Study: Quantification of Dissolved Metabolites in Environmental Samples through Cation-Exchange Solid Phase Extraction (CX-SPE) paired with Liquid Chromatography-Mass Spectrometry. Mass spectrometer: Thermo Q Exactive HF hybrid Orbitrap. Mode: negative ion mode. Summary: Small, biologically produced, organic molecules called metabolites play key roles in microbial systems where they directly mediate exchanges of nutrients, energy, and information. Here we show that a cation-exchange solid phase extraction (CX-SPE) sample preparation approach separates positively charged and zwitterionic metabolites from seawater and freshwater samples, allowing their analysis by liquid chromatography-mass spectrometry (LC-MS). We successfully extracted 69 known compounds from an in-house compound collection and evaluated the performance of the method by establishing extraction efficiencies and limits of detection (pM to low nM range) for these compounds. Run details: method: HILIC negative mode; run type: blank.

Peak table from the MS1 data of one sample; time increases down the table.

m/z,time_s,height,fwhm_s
96.056,321,2.2e5,14
123.067,321,2.1e5,8
149.046,321,2.0e5,8
119.061,321,1.3e5,10
174.078,321,1.2e5,23
165.078,321,1.2e5,15
161.046,321,1.2e5,22
94.040,321,8.9e4,8
203.093,321,8.7e4,9
98.035,321,8.3e4,20
84.044,321,8.3e4,6
137.046,321,7.9e4,12
164.082,321,7.8e4,14
164.065,321,6.6e4,11
230.105,321,6.5e4,9
117.045,321,6.3e4,10
121.059,321,6.2e4,18
176.057,321,6.2e4,20
93.045,321,6.2e4,9
123.019,321,6.0e4,10
117.020,321,6.0e4,8
190.503,321,5.4e4,9
176.094,321,5.2e4,8
137.071,321,5.0e4,37
115.050,321,5.0e4,9
165.041,321,4.9e4,56
255.100,321,4.8e4,9
122.054,321,4.5e4,10
172.070,321,4.4e4,12
170.046,321,4.2e4,37
134.046,321,4.1e4,6
89.013,322,1.1e5,9
149.076,322,6.0e4,16
207.050,322,4.2e4,4
228.034,323,5.1e4,22
149.083,323,4.9e4,16
187.073,323,4.9e4,37
166.014,323,4.8e4,53
178.062,323,4.3e4,13
183.008,324,1.4e5,23
117.055,325,1.2e5,22
226.010,325,5.0e4,36
122.035,326,1.8e5,4
194.004,326,1.1e5,28
172.121,326,8.7e4,19
61.027,326,6.0e4,16
244.029,326,5.4e4,15
198.954,326,4.7e4,13
66.009,327,1.9e5,14
126.904,327,6.5e4,12
326.188,327,4.2e4,23
151.039,329,4.5e4,28
139.937,329,4.2e4,31
206.013,330,4.9e4,18
194.012,330,4.8e4,16
168.992,331,6.2e4,25
187.007,332,3.0e5,15
61.001,333,3.3e5,10
212.134,333,6.5e4,17
61.004,334,4.4e4,12
227.105,336,5.6e4,40
176.082,336,5.2e4,27
191.057,336,5.1e4,24
134.020,337,2.7e5,13
122.035,337,2.4e5,10
229.063,337,6.7e4,27
171.831,339,5.6e4,44
61.017,341,7.1e4,7
212.130,342,6.6e4,18
239.113,342,4.8e4,141
101.035,342,4.3e4,50
127.076,342,4.3e4,85
189.089,343,5.6e4,19
150.030,343,4.5e4,39
226.074,343,4.2e4,8
258.922,344,5.1e4,85
201.998,345,7.9e4,17
227.157,345,4.8e4,39
233.155,346,6.4e4,93
133.065,346,5.7e4,66
229.084,346,5.3e4,21
202.991,347,8.1e4,28
61.017,348,5.3e4,6
346.872,350,4.4e4,19
186.078,351,3.0e5,7
124.051,351,2.7e5,8
66.009,351,2.5e5,8
122.035,351,2.5e5,15
135.067,351,2.3e5,6
172.062,351,2.2e5,6
108.056,351,2.1e5,6
146.072,351,2.0e5,7
173.083,351,1.9e5,7
177.078,351,1.9e5,10
144.056,351,1.9e5,7
116.024,351,1.9e5,8
123.067,351,1.8e5,9
162.078,351,1.8e5,8
134.072,351,1.5e5,8
216.089,351,1.5e5,11
121.040,351,1.4e5,10
119.061,351,1.3e5,8
161.083,351,1.3e5,6
190.073,351,1.2e5,8
108.019,351,1.2e5,14
200.094,351,1.2e5,22
202.073,351,1.2e5,17
156.056,351,1.2e5,6
133.040,351,1.1e5,11
201.078,351,1.1e5,16
135.056,351,1.1e5,11
203.093,351,9.7e4,13
191.094,351,9.3e4,11
228.089,351,9.2e4,24
201.089,351,7.5e4,24
237.090,351,7.1e4,25
146.046,351,7.0e4,8
243.100,351,6.9e4,33
92.032,351,6.5e4,24
155.035,351,6.3e4,13
176.082,351,6.2e4,19
147.031,351,5.9e4,29
176.057,351,5.6e4,23
93.045,351,5.2e4,20
179.057,351,5.1e4,11
193.073,351,5.0e4,21
149.083,351,4.9e4,22
215.093,351,4.7e4,16
172.070,351,4.6e4,4
221.984,351,4.6e4,17
241.085,351,4.4e4,11
218.105,351,4.3e4,7
255.100,352,4.5e4,24
168.495,354,1.8e5,22
109.051,354,8.8e4,18
120.019,354,8.4e4,18
84.019,354,7.3e4,25
200.057,354,7.3e4,23
137.046,354,5.4e4,31
326.188,354,4.7e4,17
100.960,354,4.4e4,75
61.002,355,8.3e4,9
168.030,355,4.3e4,46
152.010,356,4.6e4,11
257.240,358,5.0e4,122
146.500,358,1.0e5,19
164.035,359,3.6e5,30
191.009,359,1.4e5,29
134.864,359,8.7e4,74
61.027,359,7.1e4,15
171.102,359,6.4e4,49
221.155,359,6.0e4,24
207.050,359,4.5e4,48
167.002,360,1.7e5,17
120.045,360,1.2e5,25
140.985,360,8.0e4,30
275.093,360,4.2e4,54
91.039,361,6.7e4,25
152.071,361,6.0e4,54
183.067,362,1.0e5,7
92.032,362,5.8e4,12
115.050,362,4.8e4,12
99.044,362,4.2e4,71
94.991,363,1.4e5,8
215.129,363,8.4e4,30
212.018,363,7.6e4,39
227.152,363,5.3e4,32
108.021,363,4.2e4,8
162.078,364,1.4e5,5
226.018,364,8.9e4,21
76.987,364,7.9e4,11
137.024,365,4.7e4,19
61.001,366,2.8e5,6
147.019,366,4.9e4,74
210.041,366,4.2e4,8
61.005,367,5.9e4,16
61.996,368,2.9e5,12
61.017,368,8.5e4,23
288.059,368,6.9e4,70
241.218,368,5.3e4,32
110.035,369,3.6e5,5
186.078,369,3.0e5,6
95.024,369,2.8e5,5
175.062,369,2.7e5,4
189.078,369,2.3e5,4
108.056,369,2.3e5,5
90.009,369,2.2e5,5
135.067,369,2.2e5,5
172.062,369,2.1e5,4
123.067,369,2.1e5,5
144.056,369,2.0e5,5
162.078,369,2.0e5,4
146.072,369,2.0e5,5
121.040,369,1.6e5,5
134.071,369,1.6e5,3
108.019,369,1.6e5,6
116.024,369,1.6e5,6
161.083,369,1.5e5,5
160.051,369,1.4e5,5
161.046,369,1.4e5,4
